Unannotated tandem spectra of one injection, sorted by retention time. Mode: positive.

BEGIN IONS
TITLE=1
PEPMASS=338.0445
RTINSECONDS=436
46.0635 33
47.0550 33
67.0311 33
70.0690 33
71.0595 33
72.0796 67
84.0482 67
101.0661 33
108.0463 33
109.0683 33
111.0898 33
122.0620 67
123.0578 33
126.0693 33
127.0717 33
136.0605 33
139.0338 33
143.0578 33
153.0532 33
155.1012 33
158.0874 33
204.0398 100
END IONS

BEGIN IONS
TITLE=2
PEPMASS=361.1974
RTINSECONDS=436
56.0145 40
70.0667 60
116.0726 40
129.0820 20
130.0578 20
136.0637 40
141.0762 20
142.0494 20
144.1322 20
152.0430 40
157.0589 20
159.0749 40
167.0513 40
175.1262 60
187.0793 40
198.9509 80
227.1005 40
278.0908 40
296.1003 100
315.1512 40
326.1558 40
343.1039 40
END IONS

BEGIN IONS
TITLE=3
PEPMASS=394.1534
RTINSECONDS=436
68.9372 20
70.0643 20
72.0855 20
74.0061 40
85.0847 20
88.0436 20
98.9845 20
112.0875 20
113.0597 20
116.0363 20
123.0562 20
132.0561 20
134.0500 100
147.0864 40
151.1501 20
158.0980 20
162.0076 20
164.9148 20
192.0384 40
261.0321 40
274.1558 60
394.1544 40
END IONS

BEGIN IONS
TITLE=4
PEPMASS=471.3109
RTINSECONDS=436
68.9781 14
70.0714 14
72.0820 100
74.8767 14
111.0262 14
130.0482 14
147.0796 14
155.0522 14
156.0724 14
170.0655 14
173.0826 14
174.0769 14
185.0549 14
225.0951 57
238.0800 28
259.0989 28
273.1306 28
291.1276 43
428.0620 28
435.1450 28
453.1907 28
471.3131 57
END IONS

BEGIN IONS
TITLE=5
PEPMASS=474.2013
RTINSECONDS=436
45.0703 50
70.0667 75
81.8874 25
86.0988 25
97.0270 25
110.0731 50
127.0875 50
129.1044 25
144.9906 25
151.0880 25
155.0785 25
159.0784 25
161.0913 50
167.9389 25
199.0778 25
212.1057 25
229.1233 25
302.1061 50
352.1991 75
359.2097 50
380.7164 50
474.2039 100
END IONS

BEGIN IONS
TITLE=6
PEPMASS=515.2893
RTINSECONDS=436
50.9160 25
51.0695 25
70.0678 50
84.0830 25
103.9775 25
119.0960 25
120.0519 25
134.0451 25
134.1606 25
147.1171 25
171.1265 25
173.0642 25
177.0395 50
199.0223 25
208.0279 25
209.2154 25
346.0571 100
386.0824 75
386.2315 50
396.9606 50
440.0988 50
453.2356 50
END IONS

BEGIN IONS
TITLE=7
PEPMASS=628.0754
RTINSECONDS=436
59.9869 20
86.0975 20
101.0887 20
144.8604 20
147.9261 20
186.1616 20
230.9735 20
287.2416 20
303.8160 20
336.1320 20
341.7984 20
346.0440 40
350.0897 20
351.9301 20
366.8976 20
368.0398 100
370.0647 20
398.1796 20
414.4907 20
416.6795 20
437.2113 40
533.5814 40
END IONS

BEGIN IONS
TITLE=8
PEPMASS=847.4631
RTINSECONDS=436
51.0283 1
86.0910 1
153.1628 1
154.1785 1
184.0983 1
204.1021 1
209.7707 1
260.3105 1
342.2168 1
346.0545 3
366.1039 1
417.0985 1
426.1857 1
472.5374 1
484.6971 1
517.0161 1
536.4159 1
574.6186 1
586.0481 1
586.9807 1
590.2334 1
847.4586 100
END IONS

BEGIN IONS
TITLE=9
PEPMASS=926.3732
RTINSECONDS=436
70.0667 3
72.9916 3
136.0785 3
151.8057 3
197.8266 3
224.9075 3
272.1397 3
321.1548 3
337.2950 3
374.0115 3
387.8656 3
395.3410 3
441.1697 3
444.7753 3
457.9752 3
465.0581 3
466.2742 3
635.2733 9
679.2376 6
847.4709 25
882.3735 6
926.3707 100
END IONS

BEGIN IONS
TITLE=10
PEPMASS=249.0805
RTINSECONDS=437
41.9787 6
43.0213 6
46.0292 6
49.0590 6
70.0303 32
71.0679 6
72.0833 18
73.0854 12
74.0292 18
84.0831 12
88.0411 100
97.0424 6
98.0292 6
99.0154 6
116.0349 12
119.0916 12
124.0483 12
125.0364 12
126.0253 12
134.0550 6
136.0623 6
150.0242 30
END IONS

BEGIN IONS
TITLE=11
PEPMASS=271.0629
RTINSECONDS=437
57.0703 25
61.9689 25
70.0668 25
71.0146 75
73.0878 25
83.8989 25
84.0444 25
86.8962 25
88.0450 25
93.9565 25
95.0700 25
110.0747 100
110.9760 50
123.0579 75
132.9314 25
134.0664 25
149.0738 50
152.0761 50
156.0831 25
162.9681 25
171.9919 25
176.1041 50
END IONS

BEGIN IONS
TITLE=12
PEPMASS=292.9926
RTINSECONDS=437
47.9296 50
57.0576 50
58.9347 50
70.0668 100
81.0377 50
84.0419 50
90.9700 50
95.9256 50
110.0821 50
111.0559 50
116.0713 50
123.8621 50
153.0413 50
155.0507 50
160.0586 50
163.0488 50
176.2254 50
177.0023 100
183.0703 50
193.0820 50
202.1095 50
220.1009 100
END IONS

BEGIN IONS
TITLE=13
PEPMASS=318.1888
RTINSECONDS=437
46.0674 50
51.0354 25
70.0715 25
71.0489 25
72.0844 25
75.8945 25
84.0831 25
88.0925 25
97.0659 25
110.0762 50
115.0831 25
116.0682 25
120.0936 25
129.1077 25
144.0734 25
148.0871 100
151.8353 25
153.0291 25
203.1557 100
273.1751 50
301.1668 50
318.1877 75
END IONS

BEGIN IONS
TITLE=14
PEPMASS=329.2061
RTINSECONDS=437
60.0567 12
70.0668 100
98.9875 27
100.0530 7
112.0891 7
114.1053 11
115.0907 7
116.0728 18
127.0893 50
130.1045 8
140.0833 7
152.0848 8
155.0874 19
157.1084 6
158.0982 20
175.1264 65
198.0918 6
215.1234 13
255.1511 22
272.1795 10
312.1823 17
329.2039 42
END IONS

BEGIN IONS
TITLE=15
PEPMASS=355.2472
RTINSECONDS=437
64.9262 8
70.0691 16
72.0856 16
84.0818 100
98.9861 32
114.1113 8
116.0758 8
121.1030 8
123.0268 8
126.1578 16
127.0940 24
130.0548 8
147.8682 8
148.0477 8
152.0623 8
163.0488 16
170.0676 16
175.1264 32
204.0441 24
226.1593 16
267.1967 16
329.2116 24
END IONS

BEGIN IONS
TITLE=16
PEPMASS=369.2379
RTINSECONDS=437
42.0707 25
63.9144 25
70.0668 75
84.0496 25
98.0459 25
112.0534 100
116.0743 25
124.9563 50
126.0536 25
130.0532 50
142.9504 50
153.0778 25
155.0909 25
157.1154 50
175.1245 25
177.0416 25
182.0923 25
184.0776 50
213.1306 75
310.1791 50
333.2169 50
352.2022 100
END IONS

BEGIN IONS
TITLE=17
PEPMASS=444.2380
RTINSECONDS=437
70.0679 50
75.0959 50
84.0844 50
86.0898 25
95.0289 25
96.0909 25
120.0675 25
129.1046 50
130.0901 25
136.0656 25
144.0700 25
147.1155 25
152.0657 100
166.0902 25
175.1227 25
182.0639 50
184.9538 25
269.9744 50
382.1826 50
399.2128 50
403.0266 50
426.2617 50
END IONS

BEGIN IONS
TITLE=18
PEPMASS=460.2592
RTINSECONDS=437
46.0607 16
70.0668 31
84.0831 16
86.0950 16
91.8717 16
99.0784 16
112.0564 16
120.8479 16
129.1077 16
132.0530 16
157.1013 16
158.9493 16
167.0661 16
185.1029 31
189.8074 16
213.1840 16
224.1118 16
233.7631 16
305.9095 31
309.3011 31
362.0177 31
460.2584 100
END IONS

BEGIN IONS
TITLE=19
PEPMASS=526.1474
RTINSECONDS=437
86.0963 67
157.0644 33
170.0493 33
177.0435 33
178.1860 67
195.9318 33
204.0441 33
207.2627 33
211.0165 33
219.0513 67
227.0712 33
227.9657 33
228.1397 33
231.0571 100
235.0304 100
253.8664 33
259.1807 33
305.0252 100
380.0783 67
397.1012 67
451.1293 67
461.7550 67
END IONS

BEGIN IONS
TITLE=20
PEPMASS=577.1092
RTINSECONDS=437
72.0868 100
79.8704 25
97.0368 25
112.0549 25
169.0702 25
170.0804 25
173.9622 25
175.7835 25
191.0408 25
202.7833 25
212.0446 25
214.0384 25
215.1337 50
223.0296 25
250.1073 50
266.3062 25
280.9813 25
297.0422 25
297.9852 25
305.0351 25
408.0388 50
503.1781 50
END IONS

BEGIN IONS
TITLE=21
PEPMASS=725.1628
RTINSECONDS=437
72.9713 4
86.0924 4
104.1066 4
122.0234 4
184.0757 100
190.8893 4
212.9214 4
223.1345 4
245.1998 4
245.8207 4
267.2450 4
345.1327 4
355.6578 4
362.0846 4
362.2022 4
370.8712 4
378.0945 4
384.3865 4
386.0608 18
399.0471 4
404.9785 4
405.1935 4
END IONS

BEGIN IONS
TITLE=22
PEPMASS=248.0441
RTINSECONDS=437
70.0667 5
72.0832 100
84.0831 2
97.0326 2
136.0671 2
137.0723 4
END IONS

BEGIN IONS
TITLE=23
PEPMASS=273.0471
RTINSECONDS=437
43.0194 20
56.0524 20
60.0566 40
69.0377 20
70.0667 100
71.0738 40
72.0856 60
75.0301 20
80.8796 40
85.0355 20
86.0598 40
93.0310 20
96.0522 40
97.0326 20
98.0417 20
99.0210 20
105.0681 20
113.0882 40
117.0696 20
122.9831 40
175.1244 40
239.0505 40
END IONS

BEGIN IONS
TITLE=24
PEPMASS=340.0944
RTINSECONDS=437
44.0496 6
76.0414 7
84.0470 41
85.0433 15
99.0574 8
113.0388 17
123.0548 10
127.0559 5
130.0515 34
131.0503 100
136.0671 12
145.0652 9
153.0725 11
155.0856 37
156.0988 5
173.0957 9
181.0658 41
182.0714 7
193.0331 26
196.9579 5
199.0799 31
256.0992 19
END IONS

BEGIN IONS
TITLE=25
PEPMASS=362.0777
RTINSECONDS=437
70.0679 36
84.0818 36
85.0433 53
86.0989 36
129.1125 36
130.0596 36
131.0487 71
136.0639 36
147.0933 36
151.0535 36
152.0362 89
155.0873 100
167.0497 53
177.0715 71
181.0753 53
195.0848 94
199.0720 71
221.0610 53
247.9825 53
287.0490 53
296.0958 89
297.0953 53
END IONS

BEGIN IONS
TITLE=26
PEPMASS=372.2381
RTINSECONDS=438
46.0673 25
70.0655 50
84.0766 50
88.9466 25
99.0420 25
123.0641 50
126.1025 25
129.1045 75
130.0564 25
136.0639 50
147.0763 25
163.0415 50
169.1359 50
185.8071 25
187.9859 25
189.9351 25
191.8341 25
209.1281 50
226.1634 50
244.1423 100
296.1054 75
330.9374 50
END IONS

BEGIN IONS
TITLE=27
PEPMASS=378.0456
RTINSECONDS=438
46.0540 25
70.0655 25
92.9037 25
97.0313 25
104.1023 25
110.0746 50
122.0761 25
123.0797 25
124.0076 25
126.0284 25
129.0694 25
135.0837 75
136.0589 25
137.1529 25
145.9620 25
157.1030 25
160.1119 25
168.1522 25
179.1120 100
211.0470 75
223.1428 50
363.4469 50
END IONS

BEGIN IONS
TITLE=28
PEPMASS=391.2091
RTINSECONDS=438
57.0703 22
70.0655 22
71.0904 15
72.0832 15
82.8748 15
121.9938 7
125.1527 7
129.1077 7
130.0564 7
136.0491 7
148.0630 7
149.0257 100
157.1030 7
161.7950 7
167.0406 7
169.0683 7
227.1198 59
253.1458 15
258.1612 15
262.1598 89
349.1807 15
391.2138 55
END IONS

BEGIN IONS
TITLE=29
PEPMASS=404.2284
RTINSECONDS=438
58.0458 25
70.0667 25
84.0805 50
99.0560 25
129.1173 50
130.0884 25
135.0232 25
147.1138 25
149.0240 25
159.0839 25
176.1693 25
179.0499 25
207.0360 50
213.0874 50
240.1011 50
241.0930 50
258.1566 75
281.0589 50
386.2263 75
387.2075 50
391.2027 100
404.2292 75
END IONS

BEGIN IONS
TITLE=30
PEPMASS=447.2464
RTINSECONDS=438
57.0735 50
70.0655 25
71.0868 75
72.9341 25
99.1175 25
112.0563 75
129.1077 25
149.0360 25
169.0774 25
169.1926 25
183.8278 25
184.1099 25
186.0850 25
187.1025 25
212.1264 50
213.0977 25
224.0507 25
226.0768 25
332.1606 50
404.1784 50
430.2021 50
447.2451 100
END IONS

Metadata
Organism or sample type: Homo sapiens
Mass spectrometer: ABI Sciex 6600 TripleTOF
Genotype: wild type
Strain: MCF-7
Material: breast cancer cells
This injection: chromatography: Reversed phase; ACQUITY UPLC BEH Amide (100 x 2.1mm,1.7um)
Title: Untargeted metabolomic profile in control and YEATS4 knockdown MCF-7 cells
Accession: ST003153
